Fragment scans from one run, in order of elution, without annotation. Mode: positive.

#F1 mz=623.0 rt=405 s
<mzs>269.9 289.9 290.9 291.9 331.9 333.9 352.0 374.0 394.0 414.0 416.0 456.0 458.0 476.0 478.0 479.0 540.0 541.0 558.0 623.0</mzs>
<intensities>4 4 5 4 12 4 8 5 19 13 12 18 6 19 30 5 84 11 28 100</intensities>

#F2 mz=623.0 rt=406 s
<mzs>269.9 289.9 331.9 352.0 352.9 353.9 374.0 394.0 414.0 416.0 456.0 458.0 476.0 478.0 540.0 541.0 558.0 559.0 621.4 623.0</mzs>
<intensities>5 6 10 8 4 5 4 17 15 13 16 6 19 32 87 11 30 4 6 100</intensities>

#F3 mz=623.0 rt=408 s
<mzs>289.9 331.9 351.9 353.9 394.0 396.0 414.0 416.0 456.0 458.0 476.0 478.0 479.0 540.0 541.0 558.0 623.0</mzs>
<intensities>4 9 5 4 19 4 12 12 16 4 16 29 4 82 9 28 100</intensities>

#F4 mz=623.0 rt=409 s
<mzs>287.9 289.9 290.9 291.9 331.9 352.0 394.0 414.0 416.0 456.0 458.0 476.0 478.0 479.0 540.0 541.0 558.0 623.0</mzs>
<intensities>4 5 4 4 8 6 19 12 12 14 5 20 34 4 83 9 25 100</intensities>

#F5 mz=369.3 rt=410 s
<mzs>124.1 144.1 163.1 164.9 189.1 270.5 285.4 324.3 369.3</mzs>
<intensities>12 6 8 6 5 9 6 11 100</intensities>

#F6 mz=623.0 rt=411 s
<mzs>269.9 289.9 290.9 331.9 352.0 353.9 374.0 394.0 396.0 414.0 416.0 456.0 458.0 476.0 478.0 540.0 541.0 558.0 623.0</mzs>
<intensities>4 5 4 11 8 4 4 18 4 12 11 16 5 21 31 82 9 30 100</intensities>

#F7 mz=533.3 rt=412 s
<mzs>119.1 200.9 262.9 330.9 381.2 530.3 531.3 533.3 533.3</mzs>
<intensities>3 3 15 3 2 3 4 3 100</intensities>

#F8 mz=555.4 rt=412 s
<mzs>128.9 140.0 158.9 200.9 419.2 553.3 555.3 555.4</mzs>
<intensities>6 6 8 7 5 100 7 38</intensities>

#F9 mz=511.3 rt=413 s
<mzs>90.9 128.9 133.1 236.9 252.9 291.0 304.9 509.4 511.3</mzs>
<intensities>4 5 2 2 3 3 3 3 100</intensities>

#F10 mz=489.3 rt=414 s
<mzs>158.9 220.9 226.9 258.9 361.2 487.1 487.3 487.4 489.3</mzs>
<intensities>7 4 4 4 7 3 4 5 100</intensities>

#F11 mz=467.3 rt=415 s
<mzs>194.9 435.2 467.3</mzs>
<intensities>5 6 100</intensities>

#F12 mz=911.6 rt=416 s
<mzs>184.1 200.9 226.9 288.9 510.4 911.6</mzs>
<intensities>6 6 8 4 5 100</intensities>

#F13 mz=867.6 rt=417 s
<mzs>200.9 226.9 262.9 867.6</mzs>
<intensities>3 6 3 100</intensities>

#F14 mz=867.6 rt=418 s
<mzs>164.9 226.9 256.9 602.8 811.8 867.6</mzs>
<intensities>3 6 3 2 2 100</intensities>

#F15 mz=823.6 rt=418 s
<mzs>90.9 97.1 140.0 158.9 218.9 226.9 365.2 470.4 821.5 823.6</mzs>
<intensities>2 1 1 1 1 2 2 1 1 100</intensities>

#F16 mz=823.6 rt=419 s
<mzs>128.9 216.9 226.9 310.9 416.9 823.6</mzs>
<intensities>4 2 3 2 3 100</intensities>

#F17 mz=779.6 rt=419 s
<mzs>90.9 157.1 200.9 226.9 232.9 304.9 336.9 372.9 779.6</mzs>
<intensities>1 2 2 2 1 5 1 2 100</intensities>

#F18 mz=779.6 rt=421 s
<mzs>157.1 264.9 296.9 438.2 440.9 779.6</mzs>
<intensities>3 2 2 2 3 100</intensities>

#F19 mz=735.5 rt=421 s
<mzs>200.9 216.9 226.9 262.9 332.9 382.8 735.5</mzs>
<intensities>1 2 2 2 1 1 100</intensities>

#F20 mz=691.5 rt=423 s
<mzs>133.1 200.9 216.9 232.9 262.9 280.9 288.9 432.3 691.4 691.5</mzs>
<intensities>1 1 1 1 1 1 1 1 1 100</intensities>

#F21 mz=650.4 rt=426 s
<mzs>262.9 301.2 313.0 313.2 331.2 331.2 349.2 355.2 372.2 629.4 647.5 648.5 650.4</mzs>
<intensities>4 8 4 4 4 9 4 5 4 4 100 53 47</intensities>

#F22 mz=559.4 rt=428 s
<mzs>128.9 158.9 184.9 185.0 301.2 356.8 559.1 559.4 559.5</mzs>
<intensities>1 2 2 1 3 1 11 100 1</intensities>

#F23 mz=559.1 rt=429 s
<mzs>90.9 128.9 184.9 216.9 226.9 301.2 355.2 357.1 559.1 559.4</mzs>
<intensities>1 1 1 1 1 2 1 1 100 35</intensities>

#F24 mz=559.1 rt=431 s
<mzs>223.0 225.0 299.1 355.1 357.1 559.1 559.4</mzs>
<intensities>1 1 1 1 1 100 3</intensities>

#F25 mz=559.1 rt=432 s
<mzs>62.9 128.9 158.9 184.9 223.0 301.1 559.1 559.4 559.5</mzs>
<intensities>1 3 2 2 2 2 100 11 2</intensities>

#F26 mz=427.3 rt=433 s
<mzs>184.9 311.3 367.2 427.2 427.3</mzs>
<intensities>4 12 5 2 100</intensities>

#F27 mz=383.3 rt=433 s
<mzs>100.0 128.1 128.9 184.9 282.3 295.2 321.3 331.2 383.3</mzs>
<intensities>7 4 5 7 4 4 4 4 100</intensities>

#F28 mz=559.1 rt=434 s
<mzs>128.9 184.9 225.0 559.1 559.4</mzs>
<intensities>2 6 3 100 11</intensities>

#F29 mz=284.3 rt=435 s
<mzs>71.1 88.0 95.0 95.1 97.1 102.1 107.1 125.1 144.1 202.9 240.3 284.3 284.3</mzs>
<intensities>4 8 4 4 8 7 4 4 5 5 7 100 68</intensities>

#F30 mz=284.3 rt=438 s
<mzs>90.9 102.1 240.3 284.3 284.3</mzs>
<intensities>4 5 8 62 100</intensities>

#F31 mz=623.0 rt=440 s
<mzs>289.9 331.9 352.0 353.9 394.0 396.0 414.0 416.0 456.0 458.0 476.0 478.0 540.0 541.0 558.0 623.0</mzs>
<intensities>6 9 8 4 17 5 13 9 16 5 17 33 82 10 27 100</intensities>

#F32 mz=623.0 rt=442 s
<mzs>287.9 289.9 329.9 331.9 352.0 394.0 396.0 414.0 416.0 456.0 476.0 478.0 540.0 541.0 558.0 559.0 623.0</mzs>
<intensities>4 4 4 9 7 18 4 11 13 17 19 33 83 9 25 4 100</intensities>

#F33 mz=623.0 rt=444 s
<mzs>289.9 291.9 331.9 352.0 374.0 394.0 396.0 414.0 416.0 456.0 458.0 476.0 478.0 479.0 540.0 541.0 558.0 623.0</mzs>
<intensities>5 4 10 8 4 15 4 11 12 14 5 17 32 6 81 11 28 100</intensities>

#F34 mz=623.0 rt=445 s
<mzs>269.9 289.9 290.9 291.9 329.9 331.9 352.0 353.9 374.0 394.0 414.0 416.0 456.0 458.0 476.0 478.0 540.0 541.0 558.0 559.0 623.0</mzs>
<intensities>4 6 4 4 4 9 9 5 4 19 12 11 15 6 20 33 82 10 26 4 100</intensities>

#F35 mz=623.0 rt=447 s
<mzs>287.9 289.9 290.9 291.9 331.9 352.0 353.9 394.0 414.0 416.0 456.0 458.0 476.0 478.0 540.0 541.0 558.0 623.0</mzs>
<intensities>4 5 4 4 10 7 4 19 12 10 16 7 21 32 74 10 29 100</intensities>

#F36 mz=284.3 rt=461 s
<mzs>115.9 215.9 216.9 220.9 221.2 228.9 230.9 232.9 233.9 238.9 240.2 282.3 284.2 284.3 284.3</mzs>
<intensities>5 7 4 7 5 10 4 4 12 4 6 15 4 16 100</intensities>

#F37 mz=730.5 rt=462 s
<mzs>140.0 188.1 226.9 252.9 310.9 346.8 388.8 482.8 730.5</mzs>
<intensities>4 5 5 5 4 5 4 4 100</intensities>

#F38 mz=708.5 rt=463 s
<mzs>133.1 184.9 200.9 226.9 280.9 346.8 523.5 708.5</mzs>
<intensities>3 3 7 5 4 3 4 100</intensities>

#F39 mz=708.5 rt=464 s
<mzs>133.1 144.1 158.9 184.9 285.8 300.8 347.8 446.7 512.4 705.5 708.5</mzs>
<intensities>11 9 9 8 9 8 11 8 8 8 100</intensities>

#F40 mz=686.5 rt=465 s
<mzs>184.9 226.9 284.8 324.8 357.0 508.7 686.5</mzs>
<intensities>4 4 4 5 4 4 100</intensities>

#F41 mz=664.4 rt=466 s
<mzs>133.1 184.9 188.1 200.9 226.9 244.8 245.8 284.8 285.8 583.5 622.0 623.0 664.4</mzs>
<intensities>3 6 3 3 3 3 3 3 2 3 12 2 100</intensities>

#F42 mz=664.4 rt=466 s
<mzs>133.0 162.9 176.0 184.9 226.9 242.8 284.8 329.2 341.2 414.8 446.7 622.0 661.5 664.4</mzs>
<intensities>4 4 3 9 3 5 5 5 3 4 5 26 5 100</intensities>

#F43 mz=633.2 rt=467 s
<mzs>80.9 136.0 158.9 184.9 185.9 252.9 286.8 329.2 346.8 364.3 489.4 632.9 633.1 633.3 633.4</mzs>
<intensities>2 2 2 4 2 2 2 3 2 1 2 2 100 2 2</intensities>

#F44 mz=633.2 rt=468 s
<mzs>158.9 223.0 287.0 301.0 355.1 356.1 357.1 361.0 633.1</mzs>
<intensities>1 1 1 1 1 1 1 1 100</intensities>

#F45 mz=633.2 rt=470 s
<mzs>184.9 223.0 225.0 226.9 226.9 281.0 282.0 285.0 286.0 299.0 300.1 301.1 355.1 356.1 357.1 358.1 362.8 373.1 598.9 633.1</mzs>
<intensities>2 1 1 1 1 1 1 1 1 1 1 1 1 1 1 1 1 1 1 100</intensities>

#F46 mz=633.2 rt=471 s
<mzs>82.9 184.9 185.9 200.9 226.9 226.9 294.8 332.8 430.8 598.4 633.2</mzs>
<intensities>3 5 2 2 2 3 6 2 3 4 100</intensities>

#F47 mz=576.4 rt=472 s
<mzs>184.9 244.8 284.8 346.8 414.8 539.3 576.4</mzs>
<intensities>4 3 3 6 3 4 100</intensities>

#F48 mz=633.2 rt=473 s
<mzs>90.9 182.9 184.9 226.9 242.8 284.8 294.9 319.1 343.0 345.8 346.8 362.8 428.3 633.1 633.4</mzs>
<intensities>5 7 18 6 5 8 9 4 5 4 5 11 4 100 4</intensities>

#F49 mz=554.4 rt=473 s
<mzs>133.1 144.1 158.9 184.9 216.9 226.9 284.8 323.0 346.8 374.9 415.3 446.7 551.4 551.6 552.3 552.4 554.4</mzs>
<intensities>4 4 4 8 3 4 12 3 7 3 5 3 8 7 3 4 100</intensities>

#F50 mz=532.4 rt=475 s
<mzs>90.9 158.9 184.9 185.9 200.9 226.9 262.2 346.8 532.4</mzs>
<intensities>9 12 16 5 8 16 6 8 100</intensities>

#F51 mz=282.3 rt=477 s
<mzs>192.9 233.9 240.3 247.2 282.1 282.3</mzs>
<intensities>18 32 100 24 21 22</intensities>

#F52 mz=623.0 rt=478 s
<mzs>269.9 289.9 290.9 291.9 329.9 331.9 352.0 353.9 374.0 394.0 396.0 414.0 416.0 456.0 458.0 476.0 478.0 540.0 541.0 558.0 559.0 623.0</mzs>
<intensities>5 5 5 4 5 11 8 5 5 23 4 13 13 18 5 17 35 92 8 30 4 100</intensities>

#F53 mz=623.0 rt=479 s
<mzs>126.0 245.9 269.9 289.9 331.9 352.0 353.9 394.0 414.0 416.0 456.0 458.0 476.0 478.0 479.0 540.0 541.0 558.0 559.0 623.0</mzs>
<intensities>4 4 4 7 9 6 4 19 14 11 15 7 21 35 4 89 11 29 4 100</intensities>

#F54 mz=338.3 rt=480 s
<mzs>83.1 86.1 93.0 95.1 97.1 100.0 109.1 111.1 111.1 114.1 121.1 128.1 135.1 139.1 149.1 163.1 184.9 219.2 296.3 303.3 321.3 338.3</mzs>
<intensities>50 28 31 39 100 29 47 63 43 36 52 45 90 37 55 35 35 29 31 86 44 75</intensities>

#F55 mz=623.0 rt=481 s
<mzs>290.9 331.9 333.9 352.0 394.0 414.0 416.0 456.0 458.0 476.0 478.0 540.0 541.0 558.0 623.0</mzs>
<intensities>4 9 4 4 13 11 12 15 4 16 26 79 6 26 100</intensities>

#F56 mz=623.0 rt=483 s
<mzs>269.9 289.9 331.9 352.0 394.0 414.0 416.0 456.0 476.0 478.0 540.0 541.0 558.0 623.0</mzs>
<intensities>4 7 8 7 18 12 10 16 16 35 88 9 30 100</intensities>

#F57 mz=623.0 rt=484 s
<mzs>269.9 289.9 290.9 291.9 329.9 331.9 352.0 394.0 396.0 414.0 416.0 456.0 458.0 476.0 478.0 540.0 541.0 558.0 623.0</mzs>
<intensities>5 5 4 4 5 12 9 20 4 14 11 18 7 18 35 98 11 30 100</intensities>

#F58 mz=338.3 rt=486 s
<mzs>69.0 83.1 85.1 93.0 95.1 97.0 97.1 100.0 107.1 108.1 109.1 111.1 114.1 121.1 125.1 135.1 139.1 170.1 219.2 258.8 303.3 338.3</mzs>
<intensities>26 39 30 42 74 27 46 38 46 32 73 43 38 100 52 99 31 31 29 26 59 64</intensities>

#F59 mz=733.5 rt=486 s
<mzs>184.9 250.0 284.8 339.2 346.8 352.8 352.9 504.7 733.5</mzs>
<intensities>14 3 8 5 11 3 3 3 100</intensities>

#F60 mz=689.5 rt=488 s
<mzs>158.9 183.1 184.9 226.9 280.9 284.8 285.8 687.0 689.5</mzs>
<intensities>3 2 5 4 3 12 5 2 100</intensities>

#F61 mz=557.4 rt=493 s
<mzs>80.9 158.9 184.9 185.9 216.9 226.9 284.8 285.8 286.8 346.8 352.8 392.2 557.4 557.4</mzs>
<intensities>8 5 19 5 4 4 22 7 6 5 6 4 7 100</intensities>

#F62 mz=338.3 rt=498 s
<mzs>97.1 142.1 149.1 153.1 171.1 184.9 296.3 308.9 338.3</mzs>
<intensities>30 32 67 29 28 36 100 28 51</intensities>

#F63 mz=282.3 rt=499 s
<mzs>80.9 115.9 117.0 190.9 210.9 215.9 220.9 228.9 233.9 240.3</mzs>
<intensities>13 27 13 13 21 14 17 20 38 100</intensities>

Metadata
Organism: Cyanobacteria
MS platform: maXis
Run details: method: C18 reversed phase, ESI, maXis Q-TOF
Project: Cyanobacteria extracts and fractions - LC-MSMS
